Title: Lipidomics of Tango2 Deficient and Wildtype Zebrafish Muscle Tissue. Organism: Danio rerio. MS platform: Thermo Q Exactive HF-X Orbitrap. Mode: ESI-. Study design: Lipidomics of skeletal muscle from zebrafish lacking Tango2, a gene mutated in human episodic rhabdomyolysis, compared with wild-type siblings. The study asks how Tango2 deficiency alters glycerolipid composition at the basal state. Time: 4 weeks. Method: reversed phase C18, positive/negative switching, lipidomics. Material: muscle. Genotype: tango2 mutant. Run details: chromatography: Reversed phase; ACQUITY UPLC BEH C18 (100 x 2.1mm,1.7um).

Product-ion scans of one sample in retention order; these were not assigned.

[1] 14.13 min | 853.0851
60.953 (20), 106.973 (8), 213.015 (26), 448.535 (11), 580.068 (11), 710.221 (38), 853.090 (100)

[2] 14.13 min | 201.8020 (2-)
159.893 (5), 164.836 (100), 166.833 (30), 201.802 (81)

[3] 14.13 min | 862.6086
60.945 (100), 65.974 (32), 136.859 (31), 189.201 (31), 213.016 (62), 379.989 (36), 536.722 (35), 633.988 (35), 741.893 (39)

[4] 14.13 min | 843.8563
60.943 (49), 220.029 (17), 311.067 (15), 344.065 (14), 385.837 (15), 702.041 (19), 843.851 (100)

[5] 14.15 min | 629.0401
60.951 (3), 60.954 (3), 83.990 (1), 96.005 (1), 191.820 (1), 282.087 (1), 284.958 (1), 359.313 (2), 521.023 (2), 545.262 (1), 584.212 (1), 609.030 (2), 629.039 (100)

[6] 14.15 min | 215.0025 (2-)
51.245 (7), 53.171 (7), 60.623 (17), 62.852 (8), 74.003 (6), 77.805 (7), 115.313 (7), 116.995 (8), 125.097 (8), 125.872 (67), 128.995 (24), 135.437 (6), 145.206 (8), 153.128 (17), 157.862 (22), 159.042 (20), 166.992 (49), 167.008 (11), 171.102 (8), 175.002 (10), 182.859 (100), 194.987 (89), 195.007 (18), 197.119 (15), 218.113 (26), 218.140 (22)

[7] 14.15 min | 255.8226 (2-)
219.845 (100)

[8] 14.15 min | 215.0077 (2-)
60.591 (10), 63.391 (7), 65.883 (6), 92.464 (7), 116.995 (12), 125.872 (75), 128.995 (20), 152.337 (7), 153.128 (14), 157.862 (20), 159.043 (17), 164.995 (7), 166.992 (50), 167.009 (11), 171.102 (14), 182.859 (100), 186.999 (10), 194.988 (96), 195.006 (15), 197.119 (15), 219.050 (12), 219.075 (18)

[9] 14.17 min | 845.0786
64.934 (26), 195.236 (27), 219.051 (43), 219.077 (100), 325.135 (26), 550.509 (23), 696.175 (27)

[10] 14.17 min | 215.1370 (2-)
50.511 (6), 54.351 (5), 55.461 (6), 60.593 (12), 61.967 (7), 80.846 (6), 116.995 (13), 125.097 (6), 125.872 (100), 128.995 (29), 142.089 (6), 148.377 (7), 153.128 (16), 157.862 (39), 159.042 (11), 164.995 (7), 166.992 (43), 167.008 (9), 171.103 (11), 175.085 (6), 182.860 (86), 194.988 (75), 195.006 (13), 197.118 (16), 219.069 (27)

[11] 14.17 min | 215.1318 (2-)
57.472 (10), 60.945 (19), 69.657 (11), 70.156 (9), 70.794 (11), 86.413 (12), 125.872 (100), 128.995 (23), 153.128 (24), 157.863 (31), 159.042 (11), 166.992 (54), 182.859 (95), 194.988 (100), 195.006 (23), 197.118 (11), 215.129 (38), 220.009 (10)

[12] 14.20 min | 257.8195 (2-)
219.845 (45), 221.842 (100), 257.819 (3)
